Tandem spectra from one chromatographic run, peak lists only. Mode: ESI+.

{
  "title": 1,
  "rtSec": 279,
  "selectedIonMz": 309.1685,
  "peakList": [[107.049, 29], [131.049, 50], [133.065, 17], [138.128, 15], [173.097, 19], [263.082, 60], [291.207, 15], [292.230, 64], [293.229, 20], [309.169, 100]]
}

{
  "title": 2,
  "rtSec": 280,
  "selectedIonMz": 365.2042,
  "peakList": [[136.076, 15], [138.092, 18], [148.076, 67], [149.081, 10], [166.087, 100], [167.090, 10], [194.082, 24], [231.150, 28], [259.146, 11], [273.161, 15]]
}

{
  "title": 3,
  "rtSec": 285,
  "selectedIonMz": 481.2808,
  "peakList": [[107.050, 61], [147.080, 8], [158.997, 11], [189.127, 17], [267.120, 8], [283.170, 25], [461.254, 8], [478.259, 9], [479.264, 100], [481.277, 64]]
}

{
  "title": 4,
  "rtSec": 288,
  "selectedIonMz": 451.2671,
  "peakList": [[125.097, 6], [273.223, 8], [335.148, 7], [335.187, 10], [430.333, 24], [431.337, 11], [433.255, 7], [449.219, 32], [449.251, 40], [451.267, 100]]
}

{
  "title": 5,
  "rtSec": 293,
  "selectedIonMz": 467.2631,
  "peakList": [[125.096, 9], [141.066, 28], [165.092, 8], [251.124, 10], [351.180, 8], [449.251, 14], [464.270, 11], [465.247, 100], [465.281, 67], [467.263, 86]]
}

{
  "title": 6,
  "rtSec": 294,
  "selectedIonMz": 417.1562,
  "peakList": [[107.086, 23], [123.080, 36], [157.086, 35], [163.076, 40], [167.072, 79], [181.051, 100], [191.070, 95], [213.113, 53], [263.128, 29], [276.125, 31]]
}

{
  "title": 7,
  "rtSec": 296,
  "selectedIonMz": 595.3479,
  "peakList": [[299.177, 12], [300.185, 26], [335.184, 14], [345.183, 13], [425.271, 8], [470.267, 28], [479.262, 7], [537.307, 7], [593.333, 67], [595.347, 100]]
}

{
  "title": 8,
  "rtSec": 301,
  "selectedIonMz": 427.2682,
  "peakList": [[95.050, 2], [109.100, 2], [136.076, 3], [245.071, 2], [351.217, 4], [407.240, 2], [410.305, 2], [425.217, 15], [425.251, 13], [427.268, 100]]
}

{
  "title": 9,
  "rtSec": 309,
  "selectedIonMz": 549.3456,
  "peakList": [[299.177, 49], [300.185, 100], [301.189, 18], [302.191, 2], [424.262, 13], [425.269, 22], [426.273, 7], [547.291, 8], [547.361, 3], [549.346, 38]]
}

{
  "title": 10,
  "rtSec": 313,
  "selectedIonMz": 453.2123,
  "peakList": [[209.080, 5], [251.126, 8], [291.160, 4], [309.170, 9], [335.185, 5], [393.225, 3], [433.257, 7], [450.256, 5], [451.269, 61], [453.212, 100]]
}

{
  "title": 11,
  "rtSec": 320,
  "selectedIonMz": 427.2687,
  "peakList": [[95.086, 3], [125.096, 4], [127.077, 3], [133.101, 3], [135.082, 3], [209.120, 3], [425.217, 48], [425.251, 37], [425.329, 3], [427.268, 100]]
}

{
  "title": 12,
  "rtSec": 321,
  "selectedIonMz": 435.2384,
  "peakList": [[125.097, 3], [235.098, 4], [291.196, 4], [293.138, 12], [335.148, 4], [417.230, 5], [417.264, 9], [433.222, 45], [433.258, 40], [435.238, 100]]
}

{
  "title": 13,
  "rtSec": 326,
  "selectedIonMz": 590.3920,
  "peakList": [[125.096, 21], [160.135, 35], [227.129, 86], [229.147, 24], [245.141, 41], [377.198, 18], [399.239, 48], [535.289, 18], [537.346, 23], [590.392, 100]]
}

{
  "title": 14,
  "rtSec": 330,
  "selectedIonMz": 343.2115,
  "peakList": [[93.071, 16], [95.087, 19], [105.070, 19], [107.086, 14], [109.102, 14], [125.096, 13], [135.081, 14], [149.096, 16], [153.090, 15], [343.212, 100]]
}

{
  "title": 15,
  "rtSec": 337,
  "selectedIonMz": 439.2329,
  "peakList": [[133.105, 7], [141.066, 49], [149.099, 6], [151.112, 9], [249.149, 19], [419.239, 8], [436.278, 79], [437.253, 70], [437.300, 49], [439.232, 100]]
}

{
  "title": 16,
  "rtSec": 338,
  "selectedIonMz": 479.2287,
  "peakList": [[125.060, 4], [135.081, 5], [149.096, 4], [167.070, 4], [361.200, 4], [365.199, 5], [476.236, 4], [477.251, 27], [477.284, 30], [479.229, 100]]
}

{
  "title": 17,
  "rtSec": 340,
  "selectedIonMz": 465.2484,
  "peakList": [[93.070, 8], [125.096, 10], [209.116, 7], [249.112, 43], [305.138, 9], [405.226, 11], [445.260, 9], [462.254, 12], [463.269, 100], [465.250, 89]]
}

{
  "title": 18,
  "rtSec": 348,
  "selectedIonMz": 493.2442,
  "peakList": [[125.096, 4], [167.071, 8], [245.141, 6], [249.112, 46], [250.115, 6], [305.138, 24], [306.139, 5], [491.266, 23], [491.295, 22], [493.243, 100]]
}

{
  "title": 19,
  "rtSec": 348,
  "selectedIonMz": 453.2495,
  "peakList": [[163.113, 8], [209.116, 27], [211.097, 11], [227.129, 7], [265.143, 19], [267.122, 10], [433.263, 7], [450.259, 8], [451.269, 82], [453.249, 100]]
}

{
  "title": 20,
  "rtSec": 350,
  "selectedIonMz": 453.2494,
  "peakList": [[125.096, 9], [133.101, 8], [163.114, 8], [209.116, 15], [265.142, 11], [335.180, 7], [450.255, 11], [450.292, 8], [451.269, 100], [453.248, 69]]
}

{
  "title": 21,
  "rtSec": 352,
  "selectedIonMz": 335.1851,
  "peakList": [[91.055, 9], [95.087, 10], [109.100, 8], [119.088, 8], [209.080, 10], [245.072, 8], [317.260, 9], [319.278, 9], [333.169, 8], [335.184, 100]]
}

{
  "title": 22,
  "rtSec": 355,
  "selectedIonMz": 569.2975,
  "peakList": [[125.097, 7], [227.129, 7], [251.125, 9], [381.190, 16], [382.194, 6], [409.223, 10], [566.375, 60], [567.321, 32], [567.349, 32], [569.297, 100]]
}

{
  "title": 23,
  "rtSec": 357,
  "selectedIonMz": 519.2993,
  "peakList": [[125.096, 6], [319.157, 5], [363.217, 7], [403.215, 21], [404.218, 4], [461.253, 9], [501.320, 4], [517.282, 51], [517.312, 41], [519.299, 100]]
}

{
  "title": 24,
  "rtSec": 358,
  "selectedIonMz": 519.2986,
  "peakList": [[319.152, 5], [333.170, 6], [363.212, 9], [377.195, 8], [403.212, 10], [419.245, 6], [461.254, 5], [517.284, 48], [517.313, 50], [519.298, 100]]
}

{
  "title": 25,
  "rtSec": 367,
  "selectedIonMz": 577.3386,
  "peakList": [[227.129, 14], [361.202, 8], [363.216, 13], [419.243, 8], [435.237, 13], [437.255, 11], [461.254, 11], [463.272, 11], [575.323, 71], [577.338, 100]]
}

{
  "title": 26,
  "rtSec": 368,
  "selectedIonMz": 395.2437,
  "peakList": [[105.070, 17], [107.086, 16], [123.078, 16], [135.081, 16], [227.059, 45], [245.071, 35], [267.123, 17], [393.227, 97], [393.262, 78], [395.243, 100]]
}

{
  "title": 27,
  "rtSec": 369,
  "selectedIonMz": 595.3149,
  "peakList": [[125.097, 4], [209.081, 22], [227.130, 5], [377.199, 6], [407.207, 13], [409.223, 13], [435.202, 10], [592.348, 5], [593.334, 35], [595.313, 100]]
}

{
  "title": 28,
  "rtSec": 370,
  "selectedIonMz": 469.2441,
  "peakList": [[95.086, 5], [135.082, 5], [223.134, 5], [229.077, 5], [322.311, 6], [351.187, 5], [351.215, 6], [466.283, 8], [467.266, 94], [469.243, 100]]
}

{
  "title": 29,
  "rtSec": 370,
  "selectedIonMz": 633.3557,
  "peakList": [[125.096, 23], [171.102, 25], [189.115, 18], [227.129, 50], [245.141, 17], [419.239, 14], [630.336, 14], [630.379, 15], [631.348, 78], [633.364, 100]]
}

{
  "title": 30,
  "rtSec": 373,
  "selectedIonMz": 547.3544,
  "peakList": [[107.086, 9], [125.097, 21], [171.102, 19], [189.113, 9], [227.130, 14], [245.141, 9], [359.243, 9], [387.241, 13], [544.331, 9], [545.349, 100]]
}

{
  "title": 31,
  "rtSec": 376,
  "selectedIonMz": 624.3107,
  "peakList": [[209.080, 4], [393.973, 2], [435.204, 5], [437.218, 4], [475.997, 2], [477.993, 4], [540.010, 11], [558.020, 4], [622.033, 100], [624.312, 9]]
}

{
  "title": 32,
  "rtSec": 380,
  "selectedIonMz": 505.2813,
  "peakList": [[125.097, 4], [133.102, 4], [159.118, 5], [191.106, 5], [317.174, 100], [318.177, 21], [319.188, 6], [502.290, 10], [503.301, 93], [505.281, 67]]
}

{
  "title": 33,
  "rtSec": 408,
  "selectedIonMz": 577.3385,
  "peakList": [[125.097, 12], [227.130, 16], [361.205, 12], [363.218, 15], [419.245, 12], [421.257, 9], [463.271, 9], [574.318, 9], [575.321, 75], [577.340, 100]]
}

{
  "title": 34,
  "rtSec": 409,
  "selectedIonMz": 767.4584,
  "peakList": [[227.130, 5], [337.106, 5], [437.223, 4], [451.262, 4], [455.232, 4], [579.352, 9], [580.356, 4], [764.441, 12], [765.436, 36], [767.458, 100]]
}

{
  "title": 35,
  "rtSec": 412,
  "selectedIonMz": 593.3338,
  "peakList": [[275.127, 47], [283.023, 11], [313.276, 11], [337.108, 18], [337.238, 11], [575.327, 14], [590.341, 20], [590.372, 19], [591.355, 100], [593.337, 96]]
}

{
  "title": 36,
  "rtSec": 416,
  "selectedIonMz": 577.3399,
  "peakList": [[219.099, 10], [227.130, 13], [275.128, 48], [276.131, 10], [361.203, 15], [461.257, 9], [519.298, 10], [574.341, 13], [575.327, 67], [577.337, 100]]
}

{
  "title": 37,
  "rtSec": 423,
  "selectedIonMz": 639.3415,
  "peakList": [[211.096, 5], [227.132, 4], [239.129, 6], [423.203, 9], [449.260, 6], [451.233, 14], [465.250, 9], [636.376, 5], [637.360, 28], [639.341, 100]]
}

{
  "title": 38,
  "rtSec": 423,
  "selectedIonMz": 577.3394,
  "peakList": [[125.097, 9], [219.102, 14], [249.146, 12], [275.127, 42], [361.200, 19], [363.212, 12], [419.245, 8], [574.338, 11], [575.329, 77], [577.338, 100]]
}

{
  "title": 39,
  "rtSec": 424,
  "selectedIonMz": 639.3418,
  "peakList": [[125.098, 5], [211.095, 7], [227.129, 8], [239.128, 8], [423.204, 11], [451.233, 14], [465.251, 16], [636.383, 9], [637.361, 28], [639.340, 100]]
}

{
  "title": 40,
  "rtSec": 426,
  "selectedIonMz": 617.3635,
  "peakList": [[301.217, 13], [302.220, 4], [319.227, 100], [320.229, 18], [455.989, 4], [477.993, 7], [540.012, 14], [558.024, 5], [615.354, 9], [617.370, 15]]
}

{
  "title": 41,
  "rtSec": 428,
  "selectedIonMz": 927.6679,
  "peakList": [[317.181, 38], [335.193, 100], [336.195, 20], [341.209, 12], [353.203, 70], [354.207, 13], [595.408, 52], [596.411, 22], [613.419, 27], [631.428, 26]]
}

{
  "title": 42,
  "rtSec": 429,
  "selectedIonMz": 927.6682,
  "peakList": [[317.183, 45], [335.193, 100], [336.195, 23], [341.209, 12], [353.203, 74], [354.208, 16], [595.409, 49], [596.411, 19], [613.419, 25], [631.430, 25]]
}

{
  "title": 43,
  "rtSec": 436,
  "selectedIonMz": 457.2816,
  "peakList": [[95.085, 4], [109.101, 4], [136.921, 5], [154.932, 5], [172.944, 5], [351.152, 5], [369.165, 5], [454.198, 4], [455.330, 4], [457.282, 100]]
}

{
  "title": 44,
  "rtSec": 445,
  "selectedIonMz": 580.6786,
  "peakList": [[89.060, 3], [133.086, 5], [177.113, 4], [365.144, 3], [451.236, 3], [577.338, 14], [578.364, 9], [578.670, 6], [579.005, 6], [580.678, 100]]
}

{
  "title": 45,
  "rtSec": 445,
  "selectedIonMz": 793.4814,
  "peakList": [[89.062, 2], [133.088, 3], [365.141, 8], [449.291, 2], [451.307, 2], [455.232, 11], [456.231, 2], [790.459, 2], [791.446, 3], [793.481, 100]]
}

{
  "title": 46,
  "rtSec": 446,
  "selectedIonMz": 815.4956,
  "peakList": [[133.086, 3], [177.113, 2], [247.208, 2], [317.210, 1], [519.333, 2], [521.304, 2], [521.346, 1], [812.985, 2], [813.481, 2], [815.493, 100]]
}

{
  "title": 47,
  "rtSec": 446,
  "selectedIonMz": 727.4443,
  "peakList": [[89.061, 1], [133.088, 2], [177.114, 1], [227.130, 1], [247.208, 2], [291.234, 1], [435.279, 1], [724.437, 2], [725.436, 2], [727.441, 100]]
}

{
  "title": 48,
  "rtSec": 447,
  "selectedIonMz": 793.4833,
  "peakList": [[89.061, 1], [133.087, 3], [177.114, 2], [317.210, 2], [365.139, 2], [455.231, 2], [790.467, 2], [790.983, 2], [791.466, 5], [793.482, 100]]
}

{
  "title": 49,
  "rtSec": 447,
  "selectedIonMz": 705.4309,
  "peakList": [[89.061, 1], [133.087, 3], [177.113, 1], [247.207, 2], [365.140, 7], [366.144, 1], [605.429, 2], [702.419, 1], [703.432, 2], [705.428, 100]]
}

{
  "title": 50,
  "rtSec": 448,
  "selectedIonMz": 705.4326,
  "peakList": [[89.061, 2], [133.087, 2], [177.115, 1], [247.208, 2], [291.237, 1], [365.142, 4], [605.431, 2], [702.424, 1], [703.441, 2], [705.431, 100]]
}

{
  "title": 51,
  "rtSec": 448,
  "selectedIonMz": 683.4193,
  "peakList": [[89.061, 1], [133.089, 2], [177.115, 1], [247.210, 1], [291.236, 1], [605.430, 1], [680.417, 1], [680.913, 1], [681.423, 2], [683.418, 100]]
}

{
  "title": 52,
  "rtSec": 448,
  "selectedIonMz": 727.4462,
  "peakList": [[89.061, 1], [133.087, 2], [166.093, 1], [177.115, 1], [227.131, 1], [247.209, 1], [649.461, 2], [724.439, 2], [725.446, 2], [727.444, 100]]
}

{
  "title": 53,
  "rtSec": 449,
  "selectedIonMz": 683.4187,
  "peakList": [[89.061, 1], [133.088, 2], [144.078, 1], [177.115, 1], [247.210, 1], [291.236, 1], [605.430, 2], [680.413, 2], [681.431, 3], [683.417, 100]]
}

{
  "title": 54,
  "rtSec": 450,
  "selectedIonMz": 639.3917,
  "peakList": [[89.061, 1], [121.066, 1], [133.088, 2], [147.082, 1], [247.207, 1], [291.240, 1], [561.404, 1], [636.384, 2], [637.366, 3], [639.390, 100]]
}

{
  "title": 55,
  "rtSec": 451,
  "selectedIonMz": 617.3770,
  "peakList": [[319.225, 2], [393.975, 2], [455.993, 2], [475.998, 2], [477.998, 3], [540.011, 8], [558.021, 2], [614.366, 2], [615.365, 3], [617.375, 100]]
}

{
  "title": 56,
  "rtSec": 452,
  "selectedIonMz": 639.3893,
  "peakList": [[89.061, 1], [121.066, 1], [133.088, 2], [267.120, 2], [365.138, 1], [449.256, 2], [561.409, 1], [636.384, 3], [637.367, 11], [639.388, 100]]
}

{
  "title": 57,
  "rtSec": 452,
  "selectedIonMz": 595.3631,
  "peakList": [[121.066, 1], [133.087, 2], [247.210, 1], [317.213, 2], [319.229, 2], [592.355, 2], [592.398, 1], [592.852, 1], [593.373, 5], [595.363, 100]]
}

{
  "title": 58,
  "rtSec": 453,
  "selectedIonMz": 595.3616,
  "peakList": [[89.061, 2], [121.066, 2], [133.087, 1], [166.091, 1], [301.142, 2], [317.212, 5], [319.230, 7], [592.356, 3], [593.363, 6], [595.361, 100]]
}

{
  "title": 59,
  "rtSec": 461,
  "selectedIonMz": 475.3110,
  "peakList": [[95.088, 2], [165.093, 12], [166.096, 2], [333.207, 3], [427.329, 2], [472.309, 3], [473.349, 100], [475.309, 73]]
}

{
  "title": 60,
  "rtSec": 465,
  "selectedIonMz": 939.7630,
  "peakList": [[339.224, 14], [341.211, 4], [345.242, 14], [357.235, 28], [358.238, 5], [375.246, 14], [376.249, 3], [639.493, 100], [640.497, 40], [641.499, 9]]
}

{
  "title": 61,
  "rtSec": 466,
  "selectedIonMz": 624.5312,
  "peakList": [[323.259, 100], [324.262, 19], [325.265, 2], [540.012, 2], [622.035, 21]]
}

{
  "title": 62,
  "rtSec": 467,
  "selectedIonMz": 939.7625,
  "peakList": [[339.225, 14], [343.225, 4], [345.240, 17], [357.235, 33], [358.238, 7], [375.246, 16], [637.476, 6], [639.492, 100], [640.496, 43], [641.500, 9]]
}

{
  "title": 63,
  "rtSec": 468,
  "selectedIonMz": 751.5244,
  "peakList": [[748.443, 1], [749.450, 4], [751.524, 100]]
}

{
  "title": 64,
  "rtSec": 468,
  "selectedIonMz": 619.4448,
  "peakList": [[319.228, 2], [321.242, 7], [323.259, 7], [393.974, 2], [475.998, 2], [477.994, 3], [540.011, 9], [558.022, 3], [617.378, 2], [619.444, 100]]
}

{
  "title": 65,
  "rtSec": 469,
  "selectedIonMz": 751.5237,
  "peakList": [[748.447, 1], [749.450, 3], [751.524, 100]]
}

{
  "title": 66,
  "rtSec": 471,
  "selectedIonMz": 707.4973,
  "peakList": [[704.419, 1], [705.441, 2], [707.497, 100]]
}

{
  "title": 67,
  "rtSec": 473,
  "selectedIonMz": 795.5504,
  "peakList": [[792.497, 1], [793.477, 3], [795.550, 100]]
}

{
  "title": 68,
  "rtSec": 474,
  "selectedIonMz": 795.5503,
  "peakList": [[321.242, 1], [493.318, 1], [494.319, 1], [495.333, 1], [497.306, 1], [499.328, 1], [792.453, 1], [792.500, 1], [793.475, 2], [795.550, 100]]
}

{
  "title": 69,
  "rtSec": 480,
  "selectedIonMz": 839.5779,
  "peakList": [[143.107, 1], [147.121, 1], [227.128, 1], [277.221, 1], [501.266, 1], [539.307, 1], [543.334, 1], [836.503, 3], [837.526, 4], [839.577, 100]]
}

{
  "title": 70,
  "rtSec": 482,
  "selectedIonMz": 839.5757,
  "peakList": [[227.130, 2], [389.173, 3], [419.270, 2], [445.236, 30], [446.239, 4], [836.487, 2], [836.531, 2], [837.485, 5], [837.538, 5], [839.576, 100]]
}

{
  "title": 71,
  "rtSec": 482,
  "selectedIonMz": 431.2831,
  "peakList": [[107.086, 5], [151.077, 100], [152.079, 12], [177.094, 6], [205.119, 5], [311.296, 28], [312.301, 5], [429.265, 7], [429.322, 7], [431.284, 28]]
}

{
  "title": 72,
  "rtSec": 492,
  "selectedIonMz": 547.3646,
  "peakList": [[233.195, 2], [245.142, 2], [249.112, 4], [277.180, 2], [329.212, 3], [333.207, 3], [544.330, 4], [545.351, 42], [545.406, 90], [547.364, 100]]
}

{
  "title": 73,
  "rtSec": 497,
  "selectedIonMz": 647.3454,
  "peakList": [[140.070, 1], [331.223, 2], [335.226, 1], [347.257, 1], [349.165, 1], [493.356, 1], [527.394, 3], [644.420, 3], [645.403, 8], [647.345, 100]]
}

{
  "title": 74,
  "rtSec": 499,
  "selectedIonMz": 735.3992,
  "peakList": [[189.114, 1], [209.115, 1], [227.131, 1], [293.210, 2], [331.220, 1], [615.438, 1], [731.466, 1], [732.459, 3], [733.457, 10], [735.398, 100]]
}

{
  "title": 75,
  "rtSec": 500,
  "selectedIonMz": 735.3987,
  "peakList": [[109.101, 1], [193.123, 1], [227.131, 2], [425.221, 1], [547.365, 3], [615.453, 2], [717.457, 3], [732.461, 5], [733.456, 15], [735.398, 100]]
}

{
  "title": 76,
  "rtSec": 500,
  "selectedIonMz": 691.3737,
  "peakList": [[125.096, 2], [171.104, 2], [227.128, 3], [331.228, 2], [381.300, 3], [397.234, 1], [571.422, 3], [688.443, 5], [689.433, 13], [691.373, 100]]
}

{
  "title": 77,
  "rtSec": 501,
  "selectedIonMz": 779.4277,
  "peakList": [[89.061, 1], [125.099, 1], [207.105, 1], [269.151, 1], [357.276, 1], [775.503, 2], [776.473, 4], [777.391, 2], [777.484, 11], [779.425, 100]]
}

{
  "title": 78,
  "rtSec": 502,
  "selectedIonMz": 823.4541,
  "peakList": [[126.097, 2], [211.096, 2], [303.173, 3], [413.260, 2], [509.302, 2], [515.325, 2], [819.530, 5], [820.498, 10], [821.498, 19], [823.453, 100]]
}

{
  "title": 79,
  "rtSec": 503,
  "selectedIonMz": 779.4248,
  "peakList": [[149.137, 2], [275.198, 2], [357.277, 1], [373.270, 1], [475.313, 2], [775.482, 2], [776.497, 8], [777.482, 12], [777.511, 12], [779.427, 100]]
}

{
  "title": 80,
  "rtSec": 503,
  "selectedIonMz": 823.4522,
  "peakList": [[165.091, 3], [303.176, 2], [493.357, 3], [497.326, 2], [819.497, 3], [819.557, 3], [820.496, 5], [820.532, 6], [821.504, 18], [823.451, 100]]
}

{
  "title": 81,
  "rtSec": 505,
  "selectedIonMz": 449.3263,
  "peakList": [[149.059, 28], [177.089, 13], [193.123, 17], [199.146, 12], [321.245, 13], [323.257, 46], [324.258, 16], [383.331, 12], [447.313, 55], [449.323, 100]]
}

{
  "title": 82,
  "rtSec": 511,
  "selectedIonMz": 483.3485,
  "peakList": [[95.086, 4], [97.063, 4], [125.100, 4], [171.104, 5], [209.119, 4], [375.180, 4], [480.347, 6], [481.255, 5], [481.362, 16], [483.347, 100]]
}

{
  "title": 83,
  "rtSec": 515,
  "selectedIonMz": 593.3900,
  "peakList": [[211.095, 9], [318.178, 7], [411.363, 41], [412.367, 20], [421.262, 8], [551.368, 8], [590.435, 69], [590.893, 7], [591.389, 94], [593.395, 100]]
}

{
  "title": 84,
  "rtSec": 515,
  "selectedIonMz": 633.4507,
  "peakList": [[317.172, 3], [333.169, 11], [335.185, 4], [335.215, 3], [353.233, 6], [425.342, 3], [613.449, 3], [630.424, 7], [631.421, 50], [633.455, 100]]
}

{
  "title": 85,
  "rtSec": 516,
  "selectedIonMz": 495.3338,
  "peakList": [[95.085, 9], [107.087, 5], [125.096, 6], [139.076, 5], [247.173, 4], [439.195, 16], [475.342, 4], [492.339, 22], [493.341, 100], [495.331, 93]]
}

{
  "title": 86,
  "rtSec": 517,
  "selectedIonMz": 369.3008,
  "peakList": [[121.101, 4], [149.132, 5], [173.133, 4], [175.148, 6], [299.190, 11], [367.173, 5], [369.299, 100]]
}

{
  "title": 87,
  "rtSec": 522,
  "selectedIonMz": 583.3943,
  "peakList": [[121.103, 3], [263.161, 2], [313.273, 2], [317.172, 5], [321.280, 2], [371.261, 2], [558.028, 4], [580.388, 8], [581.378, 15], [583.396, 100]]
}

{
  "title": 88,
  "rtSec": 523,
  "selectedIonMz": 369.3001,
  "peakList": [[81.072, 9], [109.102, 6], [133.103, 7], [135.115, 6], [283.264, 7], [369.300, 100]]
}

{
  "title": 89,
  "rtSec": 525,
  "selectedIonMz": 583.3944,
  "peakList": [[209.077, 4], [265.146, 4], [313.278, 4], [317.174, 14], [397.317, 6], [558.016, 9], [558.683, 4], [580.390, 11], [581.404, 29], [583.393, 100]]
}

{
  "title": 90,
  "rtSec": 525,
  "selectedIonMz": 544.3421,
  "peakList": [[81.070, 18], [121.103, 13], [125.094, 13], [137.096, 13], [142.939, 15], [269.144, 15], [541.375, 20], [542.385, 26], [542.464, 14], [544.341, 100]]
}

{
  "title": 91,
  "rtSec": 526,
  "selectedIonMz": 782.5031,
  "peakList": [[133.087, 3], [177.092, 2], [193.126, 2], [355.266, 12], [356.269, 3], [357.279, 4], [779.505, 8], [780.409, 3], [780.502, 10], [782.501, 100]]
}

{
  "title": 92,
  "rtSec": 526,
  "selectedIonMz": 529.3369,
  "peakList": [[81.073, 12], [119.087, 11], [145.101, 13], [233.115, 82], [275.150, 15], [321.239, 61], [323.259, 11], [526.383, 10], [527.343, 21], [529.344, 100]]
}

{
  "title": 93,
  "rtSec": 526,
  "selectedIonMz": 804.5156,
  "peakList": [[277.181, 3], [291.122, 3], [415.321, 3], [417.261, 4], [477.352, 3], [481.284, 4], [801.486, 19], [801.532, 18], [802.488, 11], [804.515, 100]]
}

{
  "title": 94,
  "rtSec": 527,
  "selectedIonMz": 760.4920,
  "peakList": [[89.060, 2], [133.085, 1], [159.116, 1], [227.129, 1], [363.201, 1], [451.233, 1], [757.477, 6], [757.558, 2], [758.491, 3], [760.488, 100]]
}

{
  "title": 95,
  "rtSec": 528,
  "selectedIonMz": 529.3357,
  "peakList": [[95.086, 13], [109.101, 12], [155.107, 10], [233.117, 52], [313.276, 14], [321.243, 66], [526.380, 17], [527.337, 25], [527.383, 19], [529.336, 100]]
}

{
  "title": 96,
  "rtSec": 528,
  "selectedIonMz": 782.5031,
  "peakList": [[133.083, 4], [155.105, 4], [355.265, 60], [356.268, 14], [357.281, 10], [373.280, 4], [730.550, 3], [779.500, 20], [780.507, 10], [782.503, 100]]
}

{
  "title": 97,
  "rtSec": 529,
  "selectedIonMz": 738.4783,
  "peakList": [[89.060, 2], [133.084, 2], [157.093, 1], [166.093, 1], [195.135, 1], [556.469, 1], [735.402, 2], [735.469, 7], [736.473, 3], [738.476, 100]]
}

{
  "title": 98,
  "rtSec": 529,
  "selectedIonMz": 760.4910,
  "peakList": [[89.060, 2], [95.086, 2], [107.085, 2], [225.112, 2], [348.211, 2], [694.452, 3], [757.488, 8], [758.487, 4], [758.539, 3], [760.490, 100]]
}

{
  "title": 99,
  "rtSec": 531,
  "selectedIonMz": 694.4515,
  "peakList": [[123.081, 1], [124.085, 1], [133.087, 1], [144.076, 1], [393.227, 1], [503.314, 1], [691.458, 4], [692.435, 2], [692.488, 2], [694.450, 100]]
}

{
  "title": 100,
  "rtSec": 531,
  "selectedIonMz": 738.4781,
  "peakList": [[211.090, 1], [277.222, 1], [533.344, 2], [547.369, 2], [672.948, 3], [694.451, 2], [735.524, 19], [736.471, 7], [736.523, 10], [738.479, 100]]
}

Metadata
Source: Homo sapiens
Acquired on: maXis
Study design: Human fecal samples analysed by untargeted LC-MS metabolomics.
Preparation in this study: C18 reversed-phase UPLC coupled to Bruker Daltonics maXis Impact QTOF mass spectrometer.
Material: feces
Method: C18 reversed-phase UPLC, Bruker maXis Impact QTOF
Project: ONR - Human- QTOF
Tags: human, fecal
Accession: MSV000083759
